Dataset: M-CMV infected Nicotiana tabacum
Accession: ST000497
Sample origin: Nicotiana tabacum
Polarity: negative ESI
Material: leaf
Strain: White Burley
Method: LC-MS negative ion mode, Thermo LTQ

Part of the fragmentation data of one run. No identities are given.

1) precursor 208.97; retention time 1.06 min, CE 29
big peaks (over 33%): m/z 190.93, 208.93

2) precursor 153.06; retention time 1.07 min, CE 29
small peaks (up to 8%): m/z 108.96, 132.99, 133.96
mid-size peaks (8 to 33%): m/z 50.78, 99.87, 100.96
big peaks (over 33%): m/z 51.82, 152.91

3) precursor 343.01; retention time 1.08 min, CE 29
small peaks (up to 8%): m/z 324.26
big peaks (over 33%): m/z 325.24, 343.02

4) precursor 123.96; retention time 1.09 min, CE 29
small peaks (up to 8%): m/z 91.67, 92.82
mid-size peaks (8 to 33%): m/z 103.93, 104.81, 123.76
big peaks (over 33%): m/z 61.73, 79.65

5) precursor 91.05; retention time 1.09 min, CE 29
small peaks (up to 8%): m/z 59.92, 61.00, 75.95
big peaks (over 33%): m/z 90.73

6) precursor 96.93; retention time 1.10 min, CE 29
small peaks (up to 8%): m/z 52.02, 52.78
big peaks (over 33%): m/z 96.73

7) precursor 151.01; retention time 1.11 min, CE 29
small peaks (up to 8%): m/z 92.89, 99.25, 118.91, 121.89, 132.04, 133.03, 135.94
mid-size peaks (8 to 33%): m/z 99.91
big peaks (over 33%): m/z 150.92

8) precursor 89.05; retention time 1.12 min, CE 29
small peaks (up to 8%): m/z 58.89, 60.92
big peaks (over 33%): m/z 88.79

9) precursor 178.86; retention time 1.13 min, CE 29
small peaks (up to 8%): m/z 86.84, 130.44, 148.85, 179.19
mid-size peaks (8 to 33%): m/z 88.89, 118.86, 142.90
big peaks (over 33%): m/z 134.61, 160.96

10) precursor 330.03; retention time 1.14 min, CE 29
small peaks (up to 8%): m/z 126.97, 156.92, 158.96, 198.05, 241.98
mid-size peaks (8 to 33%): m/z 226.00, 270.99
big peaks (over 33%): m/z 269.94

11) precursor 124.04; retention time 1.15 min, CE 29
small peaks (up to 8%): m/z 59.67, 91.86, 103.86, 105.90
mid-size peaks (8 to 33%): m/z 79.08, 104.71, 123.85
big peaks (over 33%): m/z 61.61, 79.74

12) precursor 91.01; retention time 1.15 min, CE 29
small peaks (up to 8%): m/z 62.91, 75.01, 76.88
big peaks (over 33%): m/z 90.71

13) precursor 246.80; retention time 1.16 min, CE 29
small peaks (up to 8%): m/z 227.84
big peaks (over 33%): m/z 160.98, 202.94

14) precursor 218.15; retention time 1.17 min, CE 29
big peaks (over 33%): m/z 120.78

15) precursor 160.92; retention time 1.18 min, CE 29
small peaks (up to 8%): m/z 88.84, 100.87, 112.78, 114.82, 130.94, 132.88
mid-size peaks (8 to 33%): m/z 98.86, 142.82, 160.94
big peaks (over 33%): m/z 116.86

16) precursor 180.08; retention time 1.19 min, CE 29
small peaks (up to 8%): m/z 134.73, 142.85, 160.80
mid-size peaks (8 to 33%): m/z 92.74, 118.86, 136.00, 163.89, 179.89
big peaks (over 33%): m/z 162.87

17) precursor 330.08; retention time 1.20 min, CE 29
small peaks (up to 8%): m/z 126.83, 151.96, 156.88, 158.97, 167.94, 197.84, 241.98
mid-size peaks (8 to 33%): m/z 226.04, 271.07
big peaks (over 33%): m/z 269.96

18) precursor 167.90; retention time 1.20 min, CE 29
small peaks (up to 8%): m/z 148.84
big peaks (over 33%): m/z 123.85, 147.82

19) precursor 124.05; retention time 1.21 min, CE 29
small peaks (up to 8%): m/z 78.27, 91.86, 103.73
mid-size peaks (8 to 33%): m/z 104.88, 123.83
big peaks (over 33%): m/z 61.81, 79.60

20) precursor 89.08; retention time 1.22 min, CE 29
mid-size peaks (8 to 33%): m/z 87.88
big peaks (over 33%): m/z 88.80

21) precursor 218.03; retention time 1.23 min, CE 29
big peaks (over 33%): m/z 120.89

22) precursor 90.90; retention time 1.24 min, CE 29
small peaks (up to 8%): m/z 59.94, 70.90, 73.04, 76.91
big peaks (over 33%): m/z 90.74

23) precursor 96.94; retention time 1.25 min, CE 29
small peaks (up to 8%): m/z 52.68
big peaks (over 33%): m/z 96.70

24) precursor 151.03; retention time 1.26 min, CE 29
small peaks (up to 8%): m/z 104.81, 106.89, 107.93, 118.77, 133.87, 135.94
mid-size peaks (8 to 33%): m/z 99.84, 121.88
big peaks (over 33%): m/z 132.89, 150.98

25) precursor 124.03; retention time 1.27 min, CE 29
small peaks (up to 8%): m/z 92.90, 96.94, 103.99
mid-size peaks (8 to 33%): m/z 79.12, 104.86, 123.82
big peaks (over 33%): m/z 61.61, 79.73

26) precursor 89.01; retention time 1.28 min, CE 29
small peaks (up to 8%): m/z 59.03
big peaks (over 33%): m/z 88.73

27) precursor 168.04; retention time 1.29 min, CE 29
small peaks (up to 8%): m/z 116.82, 125.02, 134.90, 138.89, 140.96, 150.84
mid-size peaks (8 to 33%): m/z 122.84, 149.01
big peaks (over 33%): m/z 123.91, 147.90

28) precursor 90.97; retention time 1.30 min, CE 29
mid-size peaks (8 to 33%): m/z 89.88
big peaks (over 33%): m/z 90.75

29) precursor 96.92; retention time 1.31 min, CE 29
small peaks (up to 8%): m/z 52.70
big peaks (over 33%): m/z 96.63

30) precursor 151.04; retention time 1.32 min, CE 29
small peaks (up to 8%): m/z 98.71, 100.74, 106.95, 107.92, 121.87, 133.91, 135.81
mid-size peaks (8 to 33%): m/z 99.84, 132.83
big peaks (over 33%): m/z 150.86

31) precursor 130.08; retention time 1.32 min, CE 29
small peaks (up to 8%): m/z 84.72
big peaks (over 33%): m/z 129.92

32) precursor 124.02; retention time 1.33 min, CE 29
small peaks (up to 8%): m/z 91.80, 103.86, 105.93
mid-size peaks (8 to 33%): m/z 104.74, 123.78
big peaks (over 33%): m/z 61.78, 79.56

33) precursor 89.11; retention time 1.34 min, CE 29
mid-size peaks (8 to 33%): m/z 87.93
big peaks (over 33%): m/z 88.79

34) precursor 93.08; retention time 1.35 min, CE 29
small peaks (up to 8%): m/z 72.89
big peaks (over 33%): m/z 92.76

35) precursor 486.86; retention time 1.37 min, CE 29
small peaks (up to 8%): m/z 200.09
big peaks (over 33%): m/z 243.00

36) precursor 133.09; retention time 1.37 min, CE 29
big peaks (over 33%): m/z 132.84

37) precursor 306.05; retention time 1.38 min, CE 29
mid-size peaks (8 to 33%): m/z 189.88, 243.19, 261.11, 272.84, 281.19, 284.39, 288.15
big peaks (over 33%): m/z 132.92, 287.19, 306.10

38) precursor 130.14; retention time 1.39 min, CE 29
small peaks (up to 8%): m/z 129.00
big peaks (over 33%): m/z 129.93

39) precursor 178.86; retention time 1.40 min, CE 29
small peaks (up to 8%): m/z 86.79, 118.84, 130.79, 134.28, 148.83
mid-size peaks (8 to 33%): m/z 88.70, 134.92, 142.95, 160.71
big peaks (over 33%): m/z 132.83

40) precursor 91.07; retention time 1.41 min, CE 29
mid-size peaks (8 to 33%): m/z 89.72
big peaks (over 33%): m/z 90.76

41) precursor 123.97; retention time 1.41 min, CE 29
small peaks (up to 8%): m/z 92.87, 103.70, 105.81
mid-size peaks (8 to 33%): m/z 104.85
big peaks (over 33%): m/z 61.79, 79.58, 123.81

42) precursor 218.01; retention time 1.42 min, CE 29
small peaks (up to 8%): m/z 145.86
big peaks (over 33%): m/z 87.69

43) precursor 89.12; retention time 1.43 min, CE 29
small peaks (up to 8%): m/z 74.86
big peaks (over 33%): m/z 88.73

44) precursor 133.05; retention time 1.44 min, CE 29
small peaks (up to 8%): m/z 114.99
big peaks (over 33%): m/z 132.86

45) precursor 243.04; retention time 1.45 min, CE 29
small peaks (up to 8%): m/z 96.80, 163.91, 171.99, 199.96
big peaks (over 33%): m/z 162.90, 170.84

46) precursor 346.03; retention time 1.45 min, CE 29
small peaks (up to 8%): m/z 211.88
big peaks (over 33%): m/z 210.92

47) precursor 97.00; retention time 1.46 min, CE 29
small peaks (up to 8%): m/z 52.69
big peaks (over 33%): m/z 96.62

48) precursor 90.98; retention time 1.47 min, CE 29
small peaks (up to 8%): m/z 59.96
big peaks (over 33%): m/z 90.84

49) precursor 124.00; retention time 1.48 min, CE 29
small peaks (up to 8%): m/z 59.74, 79.05, 103.82, 105.83
mid-size peaks (8 to 33%): m/z 104.93, 123.89
big peaks (over 33%): m/z 61.76, 79.70

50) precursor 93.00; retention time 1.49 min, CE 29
small peaks (up to 8%): m/z 59.93, 70.96, 73.75
big peaks (over 33%): m/z 92.74

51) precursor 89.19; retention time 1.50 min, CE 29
mid-size peaks (8 to 33%): m/z 58.98
big peaks (over 33%): m/z 74.84

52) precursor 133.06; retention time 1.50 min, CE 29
small peaks (up to 8%): m/z 114.99
big peaks (over 33%): m/z 132.93

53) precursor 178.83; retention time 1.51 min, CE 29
small peaks (up to 8%): m/z 112.85, 178.94
mid-size peaks (8 to 33%): m/z 88.66, 118.82, 130.91, 142.91, 148.93
big peaks (over 33%): m/z 132.98, 134.76, 160.94

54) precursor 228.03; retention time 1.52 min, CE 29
small peaks (up to 8%): m/z 168.86
big peaks (over 33%): m/z 167.83

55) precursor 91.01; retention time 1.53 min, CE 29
mid-size peaks (8 to 33%): m/z 90.26
big peaks (over 33%): m/z 90.92

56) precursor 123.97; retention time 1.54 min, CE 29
small peaks (up to 8%): m/z 59.70, 78.44, 91.67, 92.78
mid-size peaks (8 to 33%): m/z 103.89, 104.89, 124.01
big peaks (over 33%): m/z 61.76, 79.62

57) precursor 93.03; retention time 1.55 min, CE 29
small peaks (up to 8%): m/z 72.92, 74.92
big peaks (over 33%): m/z 92.77

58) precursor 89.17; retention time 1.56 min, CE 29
small peaks (up to 8%): m/z 74.66
big peaks (over 33%): m/z 88.87

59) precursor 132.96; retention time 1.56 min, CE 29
small peaks (up to 8%): m/z 132.08
big peaks (over 33%): m/z 132.93

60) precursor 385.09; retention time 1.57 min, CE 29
big peaks (over 33%): m/z 222.90

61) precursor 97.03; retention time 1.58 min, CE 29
small peaks (up to 8%): m/z 52.73
big peaks (over 33%): m/z 96.63

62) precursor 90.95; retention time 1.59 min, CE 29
small peaks (up to 8%): m/z 59.94
big peaks (over 33%): m/z 90.74

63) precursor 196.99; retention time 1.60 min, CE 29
small peaks (up to 8%): m/z 180.91
big peaks (over 33%): m/z 61.80

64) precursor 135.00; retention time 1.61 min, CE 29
small peaks (up to 8%): m/z 134.85
big peaks (over 33%): m/z 133.84

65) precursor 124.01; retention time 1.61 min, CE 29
small peaks (up to 8%): m/z 78.91, 103.86
mid-size peaks (8 to 33%): m/z 104.83, 123.95
big peaks (over 33%): m/z 61.71, 79.60

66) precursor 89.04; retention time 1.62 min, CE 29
small peaks (up to 8%): m/z 74.81, 76.92
big peaks (over 33%): m/z 88.80

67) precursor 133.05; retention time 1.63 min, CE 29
small peaks (up to 8%): m/z 114.85
big peaks (over 33%): m/z 132.88

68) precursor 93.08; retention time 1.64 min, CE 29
small peaks (up to 8%): m/z 91.73
big peaks (over 33%): m/z 92.68

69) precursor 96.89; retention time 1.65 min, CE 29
small peaks (up to 8%): m/z 52.79
big peaks (over 33%): m/z 96.65

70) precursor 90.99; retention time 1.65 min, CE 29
small peaks (up to 8%): m/z 72.88, 76.87
big peaks (over 33%): m/z 90.77

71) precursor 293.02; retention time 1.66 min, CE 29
small peaks (up to 8%): m/z 88.78, 100.82, 112.72, 118.96, 131.91, 142.82, 173.10, 178.93, 275.20
big peaks (over 33%): m/z 130.82

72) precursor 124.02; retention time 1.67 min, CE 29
small peaks (up to 8%): m/z 61.02, 91.81, 92.75, 103.89
mid-size peaks (8 to 33%): m/z 79.16, 104.92, 123.90
big peaks (over 33%): m/z 61.66, 79.80

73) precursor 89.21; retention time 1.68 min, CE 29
mid-size peaks (8 to 33%): m/z 75.89
big peaks (over 33%): m/z 74.63

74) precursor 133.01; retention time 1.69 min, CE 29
small peaks (up to 8%): m/z 114.83
big peaks (over 33%): m/z 132.89

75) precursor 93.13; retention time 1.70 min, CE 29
small peaks (up to 8%): m/z 59.99, 60.96, 62.88, 71.90, 73.99
big peaks (over 33%): m/z 92.73

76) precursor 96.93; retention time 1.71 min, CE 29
small peaks (up to 8%): m/z 52.74
big peaks (over 33%): m/z 96.78

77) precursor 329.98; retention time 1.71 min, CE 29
small peaks (up to 8%): m/z 312.99
big peaks (over 33%): m/z 312.09

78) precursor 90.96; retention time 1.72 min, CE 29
mid-size peaks (8 to 33%): m/z 90.04
big peaks (over 33%): m/z 90.74

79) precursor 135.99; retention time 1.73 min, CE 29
small peaks (up to 8%): m/z 105.94, 116.97
big peaks (over 33%): m/z 135.92

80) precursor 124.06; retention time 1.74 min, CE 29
small peaks (up to 8%): m/z 59.78, 78.71, 91.79, 92.80, 103.84, 105.92
mid-size peaks (8 to 33%): m/z 104.77
big peaks (over 33%): m/z 61.69, 79.63, 123.90

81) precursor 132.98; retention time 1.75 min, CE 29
small peaks (up to 8%): m/z 114.86
big peaks (over 33%): m/z 132.82

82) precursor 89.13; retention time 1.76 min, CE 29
big peaks (over 33%): m/z 74.73

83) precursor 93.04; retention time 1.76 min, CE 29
mid-size peaks (8 to 33%): m/z 91.91
big peaks (over 33%): m/z 92.79

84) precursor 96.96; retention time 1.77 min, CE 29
small peaks (up to 8%): m/z 52.76
big peaks (over 33%): m/z 96.62

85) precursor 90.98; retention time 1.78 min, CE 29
small peaks (up to 8%): m/z 75.89
big peaks (over 33%): m/z 90.65

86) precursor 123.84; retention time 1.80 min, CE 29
small peaks (up to 8%): m/z 91.81, 103.78, 105.83
mid-size peaks (8 to 33%): m/z 104.94, 123.76
big peaks (over 33%): m/z 61.76, 79.55

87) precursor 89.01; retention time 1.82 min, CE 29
small peaks (up to 8%): m/z 74.76
big peaks (over 33%): m/z 88.71

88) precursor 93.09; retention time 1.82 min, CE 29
small peaks (up to 8%): m/z 59.99, 60.77, 61.97, 73.85
big peaks (over 33%): m/z 92.74

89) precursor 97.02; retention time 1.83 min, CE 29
small peaks (up to 8%): m/z 52.64
big peaks (over 33%): m/z 96.74

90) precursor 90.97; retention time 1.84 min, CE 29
small peaks (up to 8%): m/z 58.89, 88.92
big peaks (over 33%): m/z 90.79

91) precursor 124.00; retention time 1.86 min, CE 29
small peaks (up to 8%): m/z 78.01, 91.76, 103.95
mid-size peaks (8 to 33%): m/z 104.95, 123.86
big peaks (over 33%): m/z 61.67, 79.57

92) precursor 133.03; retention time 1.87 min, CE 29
small peaks (up to 8%): m/z 114.78
big peaks (over 33%): m/z 132.92

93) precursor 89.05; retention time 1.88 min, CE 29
small peaks (up to 8%): m/z 58.92, 70.89
big peaks (over 33%): m/z 88.79

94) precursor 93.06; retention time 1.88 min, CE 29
small peaks (up to 8%): m/z 73.94
big peaks (over 33%): m/z 92.84

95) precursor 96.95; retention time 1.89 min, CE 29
small peaks (up to 8%): m/z 52.77
big peaks (over 33%): m/z 96.77

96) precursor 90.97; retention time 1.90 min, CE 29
small peaks (up to 8%): m/z 58.98, 59.92, 75.96
big peaks (over 33%): m/z 90.78

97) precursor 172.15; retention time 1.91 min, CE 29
small peaks (up to 8%): m/z 72.86
big peaks (over 33%): m/z 152.93, 153.89, 171.95

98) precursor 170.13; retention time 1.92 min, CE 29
small peaks (up to 8%): m/z 71.82, 153.91
mid-size peaks (8 to 33%): m/z 170.03
big peaks (over 33%): m/z 152.04, 152.98

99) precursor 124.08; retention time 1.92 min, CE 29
small peaks (up to 8%): m/z 59.79, 91.82, 92.86, 105.77
mid-size peaks (8 to 33%): m/z 79.27, 104.01, 104.73, 123.80
big peaks (over 33%): m/z 61.69, 79.87

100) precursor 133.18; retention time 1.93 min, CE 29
small peaks (up to 8%): m/z 114.83
big peaks (over 33%): m/z 132.94
